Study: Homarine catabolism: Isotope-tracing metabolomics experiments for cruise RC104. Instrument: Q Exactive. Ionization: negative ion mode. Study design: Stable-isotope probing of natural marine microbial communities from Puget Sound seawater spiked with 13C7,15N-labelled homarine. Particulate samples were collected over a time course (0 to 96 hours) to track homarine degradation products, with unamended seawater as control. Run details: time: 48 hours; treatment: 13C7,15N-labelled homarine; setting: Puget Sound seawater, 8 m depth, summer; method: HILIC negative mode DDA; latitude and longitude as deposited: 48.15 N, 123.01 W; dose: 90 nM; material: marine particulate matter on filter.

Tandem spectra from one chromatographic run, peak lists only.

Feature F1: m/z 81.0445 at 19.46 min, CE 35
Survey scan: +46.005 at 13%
- 50-100%: 81.0446
- 5-20%: 65.0133
- 0-5%: 64.0181, 63.9612, 61.9067

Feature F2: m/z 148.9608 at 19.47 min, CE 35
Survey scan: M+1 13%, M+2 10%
- 50-100%: 148.9609, 74.9926
- 0-5%: 122.0350, 107.0237, 106.0399, 90.9701, 81.0445, 75.9934, 65.0133

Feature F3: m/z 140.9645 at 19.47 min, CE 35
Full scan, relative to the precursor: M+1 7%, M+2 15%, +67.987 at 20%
- 50-100%: 74.9926
- 0-5%: 140.9644, 114.0086, 99.0552, 75.9934, 63.9612

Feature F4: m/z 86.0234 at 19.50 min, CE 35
- 50-100%: 86.0235
- 5-20%: 79.6562, 72.9218, 52.2333
- 0-5%: 72.9429

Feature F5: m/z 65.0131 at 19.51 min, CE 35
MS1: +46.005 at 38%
- 50-100%: 65.0133
- 0-5%: 64.9691, 64.0055

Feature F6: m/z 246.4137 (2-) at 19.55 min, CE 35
- 50-100%: 264.9428, 233.4242, 206.9518, 74.9926
- 20-50%: 272.9232, 241.9398, 233.9223, 232.9236, 229.4500, 224.9475, 220.9329, 219.8885, 206.9369, 180.9572
- 5-20%: 290.9222, 242.4413, 219.9339, 219.8758

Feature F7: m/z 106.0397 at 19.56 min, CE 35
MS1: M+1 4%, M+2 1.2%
- 50-100%: 106.0399
- 5-20%: 65.0133, 64.0181
- 0-5%: 79.0290

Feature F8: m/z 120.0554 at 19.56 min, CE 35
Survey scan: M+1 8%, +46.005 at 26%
- 50-100%: 120.0556
- 5-20%: 94.9918
- 0-5%: 105.0319, 93.0081, 91.9248, 79.0289, 73.0868, 73.0149, 70.0101, 69.9205, 65.0132, 62.9075, 61.9871, 61.0777, 57.9589

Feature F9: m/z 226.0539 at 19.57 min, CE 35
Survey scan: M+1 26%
- 50-100%: 226.0539, 156.0115, 57.0333
- 20-50%: 141.0006
- 5-20%: 219.0927, 93.0332, 92.0494, 74.9925
- 0-5%: 212.9433, 199.0621, 159.0678, 72.9680, 64.9690, 63.9612, 63.0140, 55.0446

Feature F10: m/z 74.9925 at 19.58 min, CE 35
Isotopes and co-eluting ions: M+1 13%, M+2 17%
- 50-100%: 74.9926

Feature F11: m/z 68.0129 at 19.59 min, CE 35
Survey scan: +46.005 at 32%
- 50-100%: 68.0129
- 20-50%: 50.0024
- 0-5%: 65.9973

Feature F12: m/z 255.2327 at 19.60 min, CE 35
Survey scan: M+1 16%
- 50-100%: 255.2328
- 5-20%: 241.9229
- 0-5%: 250.9390, 242.9216, 241.9340, 241.9108, 228.9442, 228.9327, 218.9925, 218.9804, 215.9430, 214.9334, 207.9481, 188.9536, 172.9759, 148.9609, 76.9901, 74.9926

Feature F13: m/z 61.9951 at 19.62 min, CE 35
- 50-100%: 61.9872
- 20-50%: 61.9952
- 0-5%: 60.9919

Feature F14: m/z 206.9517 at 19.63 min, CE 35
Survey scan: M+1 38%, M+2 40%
- 50-100%: 206.9518
- 5-20%: 132.9833
- 0-5%: 188.9411, 148.9613, 74.9927

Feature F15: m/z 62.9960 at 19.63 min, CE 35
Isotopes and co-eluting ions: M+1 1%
- 50-100%: 62.9961

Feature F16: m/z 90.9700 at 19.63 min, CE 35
- 50-100%: 90.9701
- 5-20%: 74.9895, 50.0024
- 0-5%: 87.9626, 83.0946, 65.0133, 64.0180, 59.9660

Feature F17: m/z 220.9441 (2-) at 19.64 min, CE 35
- 50-100%: 74.9926
- 20-50%: 233.9340, 220.9440, 207.9561
- 5-20%: 332.9481, 314.9376, 314.8802, 288.9574, 234.4347, 216.9528, 216.9424, 208.4562, 207.9269, 198.9496, 195.4588, 194.9583, 190.9738, 60.9920

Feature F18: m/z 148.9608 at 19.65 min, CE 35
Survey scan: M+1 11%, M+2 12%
- 50-100%: 148.9609, 74.9926
- 0-5%: 107.0238, 106.0398, 81.0447, 75.9932, 74.0518, 67.0289

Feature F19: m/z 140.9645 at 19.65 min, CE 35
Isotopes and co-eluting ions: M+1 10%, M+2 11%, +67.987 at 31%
- 50-100%: 74.9926
- 5-20%: 63.9612
- 0-5%: 140.9646, 114.0084, 93.0333, 75.9932

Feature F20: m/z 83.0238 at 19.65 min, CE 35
- 50-100%: 83.0238
- 0-5%: 65.0133

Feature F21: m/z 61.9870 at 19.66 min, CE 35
- 50-100%: 61.9872
- 20-50%: 61.9952
- 0-5%: 60.9919

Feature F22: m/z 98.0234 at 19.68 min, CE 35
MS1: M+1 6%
- 50-100%: 98.0236
- 0-5%: 80.0242, 72.9143, 70.0286, 66.0085, 60.0276

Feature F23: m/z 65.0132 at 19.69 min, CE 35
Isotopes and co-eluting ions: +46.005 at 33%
- 50-100%: 65.0133
- 0-5%: 64.9690, 64.0055

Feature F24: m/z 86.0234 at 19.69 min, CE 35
- 50-100%: 86.0235
- 0-5%: 83.9057, 79.8832, 69.9145, 67.0369, 60.9046, 59.0128, 52.9681

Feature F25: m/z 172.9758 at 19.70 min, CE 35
- 50-100%: 131.0815
- 20-50%: 172.9760, 132.9832, 74.9926
- 5-20%: 154.9588
- 0-5%: 156.0770, 154.9473, 146.0714, 146.0350, 132.0557, 131.0352, 119.0237, 114.0548, 106.0397, 91.0289, 90.9701, 67.0289, 65.0133

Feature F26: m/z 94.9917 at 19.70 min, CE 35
- 50-100%: 94.9918, 76.9688
- 0-5%: 78.9178, 68.0130, 58.9707

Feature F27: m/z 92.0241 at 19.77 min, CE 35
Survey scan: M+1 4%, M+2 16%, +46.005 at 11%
- 50-100%: 92.0241, 65.0133
- 5-20%: 50.0024
- 0-5%: 65.9973, 64.0180, 64.0053

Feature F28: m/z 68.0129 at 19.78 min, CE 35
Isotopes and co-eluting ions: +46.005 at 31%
- 50-100%: 68.0130
- 20-50%: 50.0024
- 0-5%: 65.9973

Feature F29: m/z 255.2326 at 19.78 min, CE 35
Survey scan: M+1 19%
- 50-100%: 255.2330
- 0-5%: 250.9389, 242.9225, 241.9346, 241.9224, 229.9321, 228.9448, 228.9327, 224.9585, 215.9551, 215.9438, 214.9327, 207.9481, 188.9537, 172.9760, 148.9608, 76.9901, 74.9926

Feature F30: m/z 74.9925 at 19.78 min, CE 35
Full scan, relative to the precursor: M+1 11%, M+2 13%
- 50-100%: 74.9926
